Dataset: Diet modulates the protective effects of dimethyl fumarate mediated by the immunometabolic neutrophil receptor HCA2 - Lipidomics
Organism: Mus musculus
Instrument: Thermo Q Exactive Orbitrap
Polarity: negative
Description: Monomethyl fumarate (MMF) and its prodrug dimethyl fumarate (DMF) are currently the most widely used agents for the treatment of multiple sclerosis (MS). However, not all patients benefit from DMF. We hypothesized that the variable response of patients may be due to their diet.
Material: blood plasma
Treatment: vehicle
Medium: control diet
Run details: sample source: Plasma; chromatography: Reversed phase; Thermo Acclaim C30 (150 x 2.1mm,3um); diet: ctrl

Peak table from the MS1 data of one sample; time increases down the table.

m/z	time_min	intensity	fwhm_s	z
605.890	16.36	4.6e4	32	-
852.615	16.36	4.1e4	15	1
660.875	16.36	3.8e4	31	-
995.549	16.39	9.6e4	11	1
1267.499	16.39	4.1e4	9	-
723.597	16.42	5.4e5	11	1
791.585	16.42	2.5e5	11	1
874.599	16.42	1.6e5	11	1
859.574	16.42	1.3e5	11	1
927.561	16.42	1.2e5	11	1
942.586	16.42	8.1e4	13	1
1063.537	16.42	7.9e4	11	1
1078.561	16.42	6.0e4	13	1
1131.523	16.42	5.9e4	11	1
1146.548	16.42	5.2e4	9	1
1199.511	16.42	5.0e4	11	1
673.878	16.42	3.7e4	28	-
630.888	16.42	3.5e4	31	-
806.610	16.45	7.0e5	11	1
732.595	16.45	2.0e5	11	1
1018.747	16.45	9.2e4	10	1
724.648	16.45	7.4e4	12	-
1010.574	16.45	7.3e4	11	1
466.940	16.45	4.7e4	62	-
800.582	16.45	4.2e4	10	-
972.741	16.45	4.2e4	10	-
592.887	16.45	4.1e4	29	-
834.641	16.48	5.0e5	12	1
724.876	16.48	2.4e5	32	-
847.666	16.48	1.7e5	13	1
670.904	16.48	1.3e5	35	-
860.851	16.48	1.2e5	32	1
902.629	16.48	1.0e5	13	1
646.859	16.48	9.6e4	36	-
714.846	16.48	8.7e4	36	-
678.643	16.48	8.2e4	10	1
726.542	16.48	6.9e4	8	-
1038.603	16.48	6.2e4	12	-
970.617	16.48	5.9e4	13	-
654.607	16.48	5.9e4	10	-
589.903	16.48	5.0e4	31	-
996.826	16.48	4.8e4	28	-
850.823	16.48	4.5e4	22	-
565.128	16.48	4.4e4	28	-
692.672	16.48	4.4e4	8	-
986.798	16.48	4.1e4	19	-
547.959	16.48	3.7e4	29	-
924.706	16.48	3.7e4	15	-
918.811	16.48	3.6e4	29	-
786.633	16.48	3.6e4	13	-
698.876	16.48	3.6e4	29	-
1064.815	16.48	3.6e4	26	-
685.594	16.52	5.6e5	12	1
808.522	16.52	3.4e5	12	1
791.539	16.52	3.3e5	11	1
885.710	16.52	3.1e5	13	1
736.648	16.52	2.0e5	12	1
706.638	16.52	2.0e5	10	1
962.573	16.52	1.8e5	11	1
774.560	16.52	1.8e5	12	1
940.800	16.52	1.7e5	12	1
774.529	16.52	1.7e5	12	1
1030.560	16.52	1.5e5	11	1
1330.215	16.52	1.5e5	8	1
792.864	16.52	1.4e5	32	1
830.595	16.52	1.4e5	78	-
1340.244	16.52	1.3e5	8	1
1098.548	16.52	1.0e5	11	1
1020.745	16.52	1.0e5	13	1
728.540	16.52	9.2e4	10	-
1166.536	16.52	8.6e4	11	1
928.839	16.52	7.6e4	26	-
874.867	16.52	7.2e4	26	-
1163.753	16.52	7.0e4	18	1
953.698	16.52	7.0e4	13	1
769.649	16.52	6.6e4	10	-
390.375	16.52	6.0e4	8	-
1234.522	16.52	5.9e4	10	1
782.835	16.52	5.6e4	32	-
942.854	16.52	4.8e4	29	-
765.627	16.52	4.6e4	14	-
1010.842	16.52	4.3e4	13	-
1021.685	16.52	4.2e4	13	-
825.687	16.52	3.8e4	8	-
1008.667	16.52	3.6e4	16	-
1088.734	16.52	3.5e4	10	-
826.597	16.56	4.5e5	11	1
826.680	16.56	2.7e5	10	1
781.510	16.56	2.6e5	11	-
894.585	16.56	2.1e5	11	1
900.671	16.56	1.7e5	17	1
848.700	16.56	1.3e5	15	-
940.674	16.56	9.5e4	11	-
729.546	16.56	9.4e4	14	1
783.509	16.56	9.2e4	19	-
771.481	16.56	7.6e4	10	-
676.628	16.56	5.3e4	7	-
868.647	16.56	4.5e4	11	-
728.861	16.56	4.4e4	32	-
521.915	16.56	4.3e4	25	-
